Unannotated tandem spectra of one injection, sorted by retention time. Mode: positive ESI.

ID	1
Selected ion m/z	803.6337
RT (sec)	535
#mass  relative abundance (%)
112.0877  34
141.1131  100
142.1147  10
144.1207  13
214.1564  13
383.1446  15
439.2080  18
495.2606  23
496.2706  20
497.2620  10
551.3138  17
733.5055  24
734.5112  21
801.6126  12
$$$$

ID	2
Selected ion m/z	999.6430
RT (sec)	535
#mass  relative abundance (%)
337.1037  100
338.1077  24
339.1082  3
685.4341  18
686.4455  8
687.4526  3
$$$$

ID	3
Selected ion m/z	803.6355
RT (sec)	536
#mass  relative abundance (%)
105.0703  5
112.0869  28
141.1132  100
142.1170  19
317.7147  5
365.3177  6
383.1419  7
495.2664  11
496.2639  8
551.3344  5
552.3326  6
664.4772  5
733.5081  18
800.5380  5
$$$$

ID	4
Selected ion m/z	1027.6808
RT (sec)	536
#mass  relative abundance (%)
365.1358  100
366.1391  21
367.1393  4
496.2624  5
665.4525  3
685.4362  14
686.4357  9
$$$$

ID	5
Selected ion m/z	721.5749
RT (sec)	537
#mass  relative abundance (%)
108.0557  9
111.0462  9
135.0981  9
231.1901  8
269.2424  11
283.2599  69
284.2667  15
407.3095  9
439.1965  12
521.4120  11
685.4374  100
703.4578  10
718.6180  14
720.0421  9
$$$$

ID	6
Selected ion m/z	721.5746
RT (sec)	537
#mass  relative abundance (%)
243.1715  12
267.2321  14
283.2629  51
284.2685  34
345.0695  11
366.1534  11
381.1096  13
472.8944  12
521.4008  21
522.4021  16
664.4713  21
685.4335  100
718.6226  13
719.5060  16
$$$$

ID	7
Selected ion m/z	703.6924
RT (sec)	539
#mass  relative abundance (%)
269.2489  28
307.2595  14
309.2797  78
310.2821  19
327.0647  12
365.1360  100
366.1389  23
495.2661  48
551.3270  65
607.3953  55
663.4464  37
700.5430  12
701.4072  36
702.1879  11
$$$$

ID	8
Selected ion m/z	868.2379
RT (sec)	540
#mass  relative abundance (%)
99.0797  37
117.0903  57
157.1267  37
173.1512  100
177.1049  35
231.1939  57
291.2148  42
360.1298  34
387.2812  40
396.8876  43
423.3185  38
696.4930  34
701.4067  38
714.3901  40
$$$$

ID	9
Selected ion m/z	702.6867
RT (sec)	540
#mass  relative abundance (%)
123.1205  10
133.0927  9
144.9526  9
269.2496  10
307.2664  15
308.2688  12
309.2787  100
310.2836  44
311.2959  11
360.1964  11
365.1350  85
700.5148  11
700.6104  17
700.9974  10
$$$$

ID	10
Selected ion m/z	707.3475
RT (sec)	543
#mass  relative abundance (%)
251.0477  8
327.0782  28
365.1357  100
366.1387  18
383.1410  21
384.1461  11
439.2014  36
440.2047  8
495.2648  15
663.4541  57
664.4611  16
703.6169  7
705.5642  11
705.6428  10
$$$$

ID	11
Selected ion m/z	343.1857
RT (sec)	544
#mass  relative abundance (%)
105.0345  58
106.0335  8
107.9678  7
129.0409  7
149.1430  7
163.0747  100
164.0778  15
173.0429  8
189.9406  9
211.1642  8
273.0094  7
301.1342  7
321.9069  7
341.2350  10
$$$$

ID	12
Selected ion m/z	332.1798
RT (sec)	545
#mass  relative abundance (%)
105.0346  22
107.0433  5
149.0591  100
150.0636  15
151.0748  4
269.1171  3
296.1896  4
$$$$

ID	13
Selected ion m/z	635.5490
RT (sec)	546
#mass  relative abundance (%)
158.9614  14
175.9557  14
177.1102  15
233.1655  21
283.2617  100
284.2651  36
285.2752  20
291.2113  14
309.2785  24
337.0973  17
614.5863  19
626.9813  15
632.5792  22
633.5898  24
$$$$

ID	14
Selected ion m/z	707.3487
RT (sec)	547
#mass  relative abundance (%)
269.2467  5
310.2836  6
327.0666  8
365.0747  7
365.1351  100
366.1391  29
367.1446  7
384.1468  6
439.1986  6
663.4437  18
703.6290  9
704.6321  7
705.4887  5
705.5601  6
$$$$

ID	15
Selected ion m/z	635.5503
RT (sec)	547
#mass  relative abundance (%)
117.0894  15
173.1590  15
175.9506  16
233.1808  15
269.7146  19
283.2621  100
284.2646  37
400.3614  17
597.4699  18
626.9726  52
629.4459  23
632.5800  69
633.0151  15
633.5851  71
$$$$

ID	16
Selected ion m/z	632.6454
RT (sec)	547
#mass  relative abundance (%)
117.0919  15
141.1124  9
151.1018  9
173.1593  28
228.1979  9
233.1656  8
269.2478  8
281.2477  12
282.2512  8
283.2625  100
284.2678  56
307.7468  9
371.9489  9
630.5552  15
$$$$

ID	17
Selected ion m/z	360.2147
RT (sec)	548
#mass  relative abundance (%)
105.0332  29
158.9664  3
163.0747  100
164.0798  11
166.0837  5
$$$$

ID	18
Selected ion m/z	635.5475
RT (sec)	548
#mass  relative abundance (%)
107.9689  13
117.0929  9
173.1545  13
283.2625  100
284.2673  58
285.2702  13
309.2029  10
309.2872  10
323.2426  10
617.2707  11
626.9754  26
629.9569  10
632.5792  79
633.5848  33
$$$$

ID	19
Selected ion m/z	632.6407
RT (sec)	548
#mass  relative abundance (%)
116.1146  13
173.1535  18
185.1321  8
243.9409  11
269.2500  9
282.7704  9
283.2627  100
284.2645  37
309.2768  9
345.1913  9
433.3516  9
472.3322  9
571.3184  10
615.5489  8
$$$$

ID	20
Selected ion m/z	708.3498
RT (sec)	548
#mass  relative abundance (%)
155.0797  4
203.0496  4
269.2442  8
283.2627  4
311.2878  4
365.1356  100
366.1387  27
367.1398  10
383.1363  8
439.1955  5
663.4468  8
704.6483  6
705.5510  8
706.5279  6
$$$$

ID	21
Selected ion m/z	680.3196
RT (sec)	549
#mass  relative abundance (%)
283.2637  26
284.2622  9
327.0805  6
337.1033  54
338.1054  11
339.1049  9
365.1361  100
366.1377  31
383.1365  7
384.1378  5
607.3800  6
663.4500  17
676.6176  7
677.6118  5
$$$$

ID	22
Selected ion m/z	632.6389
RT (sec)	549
#mass  relative abundance (%)
99.1173  6
115.1091  6
117.0915  6
173.1523  9
214.1537  6
283.2629  100
284.2671  10
285.2759  6
298.7445  6
337.1096  8
365.1316  7
433.3607  8
615.5566  8
626.9780  8
$$$$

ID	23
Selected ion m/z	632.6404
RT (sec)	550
#mass  relative abundance (%)
111.0462  6
123.0786  6
173.1501  14
231.1931  9
261.2043  6
283.2623  100
284.2650  22
315.2987  7
330.8944  7
614.5270  9
615.5544  8
616.5460  10
626.9774  8
630.5599  9
$$$$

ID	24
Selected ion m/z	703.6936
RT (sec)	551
#mass  relative abundance (%)
163.0726  7
215.1588  7
269.2444  14
283.2616  11
284.2667  9
307.2609  12
309.2778  53
310.2803  10
311.2964  8
312.2957  14
365.1365  100
366.1414  20
504.3908  9
701.5280  8
$$$$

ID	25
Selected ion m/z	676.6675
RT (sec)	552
#mass  relative abundance (%)
283.2635  25
284.2624  6
337.1033  45
338.1083  7
365.1354  100
366.1408  17
383.1364  3
477.3774  4
663.4490  3
$$$$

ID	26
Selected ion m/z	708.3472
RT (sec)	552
#mass  relative abundance (%)
269.2519  7
311.2991  4
365.1353  100
366.1386  37
367.1369  6
704.6326  4
705.5644  5
706.5630  4
706.6205  7
$$$$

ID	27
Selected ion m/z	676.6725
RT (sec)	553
#mass  relative abundance (%)
283.2628  35
284.2681  7
337.1057  44
338.1090  5
365.1358  100
366.1393  11
477.3802  3
659.5837  4
674.5969  3
$$$$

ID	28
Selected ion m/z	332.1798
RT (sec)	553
#mass  relative abundance (%)
105.0342  27
106.0351  5
120.0883  4
149.0602  100
150.0646  13
313.1982  4
315.1401  4
$$$$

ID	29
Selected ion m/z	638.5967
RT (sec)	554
#mass  relative abundance (%)
112.1196  41
115.1133  41
155.1021  41
161.1197  37
244.1679  41
269.2511  57
284.2672  41
300.2898  37
301.7170  43
337.1048  100
365.1383  37
493.3730  40
563.0840  40
636.5297  48
$$$$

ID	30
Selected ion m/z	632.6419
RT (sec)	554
#mass  relative abundance (%)
224.1104  5
264.1821  5
282.2057  5
283.2637  100
284.2667  27
285.2680  5
321.1049  6
343.2288  5
433.3484  17
434.3660  6
485.8012  5
615.5483  7
616.5569  18
630.5627  4
$$$$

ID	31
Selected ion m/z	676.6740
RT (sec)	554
#mass  relative abundance (%)
251.0539  4
283.2633  69
284.2664  20
290.2214  4
337.1046  52
338.1074  14
365.1359  100
366.1387  16
383.1320  7
495.2678  5
659.5698  4
663.4400  4
672.9664  5
673.5515  4
$$$$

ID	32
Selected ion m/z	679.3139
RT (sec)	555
#mass  relative abundance (%)
283.2626  36
284.2677  10
337.1041  54
338.1082  6
365.1359  100
366.1386  27
663.4619  5
676.6108  20
677.6089  10
$$$$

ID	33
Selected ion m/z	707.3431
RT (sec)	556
#mass  relative abundance (%)
105.0327  5
151.8162  5
227.0279  4
233.1716  5
269.2504  7
309.2789  6
311.2992  5
365.1361  100
366.1389  35
367.1376  6
439.2054  5
703.6183  7
704.6349  9
705.4675  5
$$$$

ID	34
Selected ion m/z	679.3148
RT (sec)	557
#mass  relative abundance (%)
283.2623  43
284.2634  6
337.1053  43
338.1095  11
365.1365  100
366.1405  17
367.1476  4
477.3746  3
663.4565  3
676.6083  13
677.6112  12
$$$$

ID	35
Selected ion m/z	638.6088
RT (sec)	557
#mass  relative abundance (%)
117.0894  54
158.9610  65
172.0870  57
239.1973  54
253.2229  57
269.2450  59
283.2665  92
310.3297  62
327.3307  59
427.2878  59
447.1681  57
635.4464  100
635.5071  100
635.5787  89
$$$$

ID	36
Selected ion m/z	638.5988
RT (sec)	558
#mass  relative abundance (%)
115.1098  39
235.2133  44
238.1898  39
291.2163  37
323.1390  44
337.1093  39
365.1430  37
384.9176  39
391.2552  46
551.3127  40
627.4742  39
635.4507  100
635.5187  70
636.4507  72
$$$$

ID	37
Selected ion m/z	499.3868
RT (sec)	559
#mass  relative abundance (%)
133.9843  74
143.0820  89
175.9532  74
182.0904  78
189.0566  89
259.9174  78
328.9084  85
345.2061  70
364.8810  100
365.1393  70
431.0569  85
451.3574  89
455.3581  70
496.4049  52
$$$$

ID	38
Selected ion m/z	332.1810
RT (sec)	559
#mass  relative abundance (%)
105.0336  26
108.0454  7
121.0620  4
148.8276  4
149.0593  100
150.0636  15
249.9117  5
$$$$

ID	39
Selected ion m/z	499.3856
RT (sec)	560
#mass  relative abundance (%)
135.1028  64
139.1376  64
155.1317  67
171.1389  69
172.9253  78
175.0137  100
255.2298  61
255.9355  75
260.9250  64
282.9611  61
285.8381  78
311.2938  64
385.2376  69
483.3651  69
$$$$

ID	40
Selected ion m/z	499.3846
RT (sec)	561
#mass  relative abundance (%)
139.0789  100
153.0879  74
176.9885  78
275.8784  82
337.1046  82
365.1309  100
371.1937  82
384.2234  78
439.8361  89
479.3889  82
483.3588  96
496.3847  82
497.5249  82
497.5860  85
$$$$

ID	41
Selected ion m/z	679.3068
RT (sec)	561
#mass  relative abundance (%)
126.0968  4
283.2631  33
284.2667  8
285.2634  6
329.2508  3
337.1039  78
338.1084  14
365.1348  100
366.1401  28
367.1409  4
439.2043  5
663.4498  5
676.6096  14
677.6049  14
$$$$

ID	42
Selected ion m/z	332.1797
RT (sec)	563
#mass  relative abundance (%)
105.0344  19
106.0369  4
107.9706  4
139.9197  4
149.0597  100
150.0618  11
151.0574  3
151.0822  4
184.8860  3
268.8890  4
311.9080  3
330.1945  3
$$$$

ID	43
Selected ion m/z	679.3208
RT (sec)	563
#mass  relative abundance (%)
221.1389  3
231.1920  3
283.2637  32
284.2649  13
337.1042  65
338.1044  14
339.1143  4
365.1354  100
366.1385  34
367.1418  5
383.1373  4
663.4519  3
676.6017  18
677.6040  5
$$$$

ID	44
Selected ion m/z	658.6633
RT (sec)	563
#mass  relative abundance (%)
133.0852  11
181.1527  11
269.2467  23
283.2620  20
307.2627  23
309.2777  100
310.2851  18
311.2957  15
338.1069  13
365.1269  13
655.9901  16
656.4943  15
656.5797  18
657.0112  11
$$$$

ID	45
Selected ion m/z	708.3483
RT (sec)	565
#mass  relative abundance (%)
165.0810  4
173.1321  5
197.1519  5
214.1859  4
251.1834  5
261.1115  6
344.2207  5
365.1361  100
366.1414  30
367.1432  15
383.1373  7
704.6347  6
705.5467  5
706.6219  9
$$$$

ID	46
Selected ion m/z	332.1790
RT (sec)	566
#mass  relative abundance (%)
104.9187  4
105.0330  41
106.0337  4
107.9628  4
135.1168  4
147.9001  5
149.0602  100
150.0639  20
151.0598  4
184.0490  5
265.1392  3
268.0421  5
277.1914  5
312.9696  4
$$$$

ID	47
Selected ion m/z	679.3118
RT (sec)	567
#mass  relative abundance (%)
283.2626  7
284.2664  3
337.1050  48
338.1057  5
365.1366  100
366.1387  22
676.6069  9
$$$$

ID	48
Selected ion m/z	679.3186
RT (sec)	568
#mass  relative abundance (%)
233.1747  3
283.2604  8
337.1043  47
338.1070  16
365.1357  100
366.1395  25
663.4525  4
676.5999  5
$$$$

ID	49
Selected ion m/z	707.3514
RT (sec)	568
#mass  relative abundance (%)
231.1955  4
241.2066  4
255.2295  6
281.2422  4
283.2605  11
284.2651  5
309.2785  5
310.2821  8
311.2919  5
337.1006  4
343.9071  4
365.1357  100
366.1386  34
703.6252  4
$$$$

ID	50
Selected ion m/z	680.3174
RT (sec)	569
#mass  relative abundance (%)
283.2635  4
337.1057  39
338.1099  6
365.1357  100
366.1399  22
367.1385  4
677.5729  3
$$$$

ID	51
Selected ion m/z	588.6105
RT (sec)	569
#mass  relative abundance (%)
107.0495  9
107.9649  9
275.0833  9
281.2522  24
283.2636  100
283.3091  10
284.2655  21
285.2651  9
308.2563  9
308.2877  9
329.7347  11
337.1040  14
390.3297  9
429.2920  10
$$$$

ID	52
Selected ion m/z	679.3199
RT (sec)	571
#mass  relative abundance (%)
283.2635  10
284.2650  5
337.1046  67
338.1093  9
339.1127  4
365.1361  100
366.1373  22
367.1467  4
675.5341  3
677.6049  5
$$$$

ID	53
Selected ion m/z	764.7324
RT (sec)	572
#mass  relative abundance (%)
141.1194  21
173.1581  16
195.1496  16
272.1953  18
282.2625  16
283.2627  100
284.2657  45
379.2356  24
521.4252  16
587.4035  18
595.8912  16
761.6728  19
762.5571  24
762.6857  19
$$$$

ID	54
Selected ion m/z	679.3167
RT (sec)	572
#mass  relative abundance (%)
243.1035  3
269.2436  3
283.2620  10
337.1053  71
338.1077  15
365.1353  100
366.1396  25
367.1426  3
676.6138  6
677.4977  3
677.6011  5
$$$$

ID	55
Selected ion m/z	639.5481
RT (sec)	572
#mass  relative abundance (%)
177.1155  7
250.9091  7
255.2307  11
270.2535  9
281.2545  7
283.2614  48
284.2653  10
310.2843  7
365.1429  12
366.1392  8
464.8946  8
479.4849  7
637.5361  100
638.0123  7
$$$$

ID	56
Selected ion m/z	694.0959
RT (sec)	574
#mass  relative abundance (%)
173.1531  86
233.1777  61
241.1909  57
269.8645  67
271.9066  53
280.2682  61
292.9953  65
328.2593  51
339.3313  57
353.0858  55
381.1066  100
383.1133  51
688.6752  53
690.5404  61
$$$$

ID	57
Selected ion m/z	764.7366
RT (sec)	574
#mass  relative abundance (%)
147.1223  9
264.1787  8
271.2513  8
281.1277  8
283.2625  100
284.2671  27
360.2844  10
505.3242  8
565.4321  8
748.6055  12
750.8486  9
761.0770  9
761.9055  8
762.6747  10
$$$$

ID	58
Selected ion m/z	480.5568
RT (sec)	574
#mass  relative abundance (%)
116.1061  26
133.0904  27
141.1131  100
223.0655  25
227.9576  26
243.9439  60
256.2664  42
270.2699  26
287.1640  25
291.2622  25
315.8109  34
337.0970  24
395.3098  26
466.3318  25
$$$$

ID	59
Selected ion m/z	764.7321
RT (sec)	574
#mass  relative abundance (%)
133.0881  16
175.1575  17
253.1692  17
283.2635  100
284.2632  53
285.2660  20
301.2172  17
323.2926  16
335.8828  16
442.3501  14
513.6136  21
627.9573  16
761.4395  14
761.6498  19
$$$$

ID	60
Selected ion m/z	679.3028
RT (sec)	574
#mass  relative abundance (%)
283.2646  12
284.2653  8
337.1053  55
338.1070  10
339.1104  3
365.1353  100
366.1371  25
367.1403  5
663.4523  4
676.6097  6
677.4959  7
677.5880  6
$$$$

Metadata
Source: Homo sapiens
MS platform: maXis
Study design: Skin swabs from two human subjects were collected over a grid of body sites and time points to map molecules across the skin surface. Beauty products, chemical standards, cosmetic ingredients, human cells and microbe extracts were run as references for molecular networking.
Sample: material: skin swab
Study: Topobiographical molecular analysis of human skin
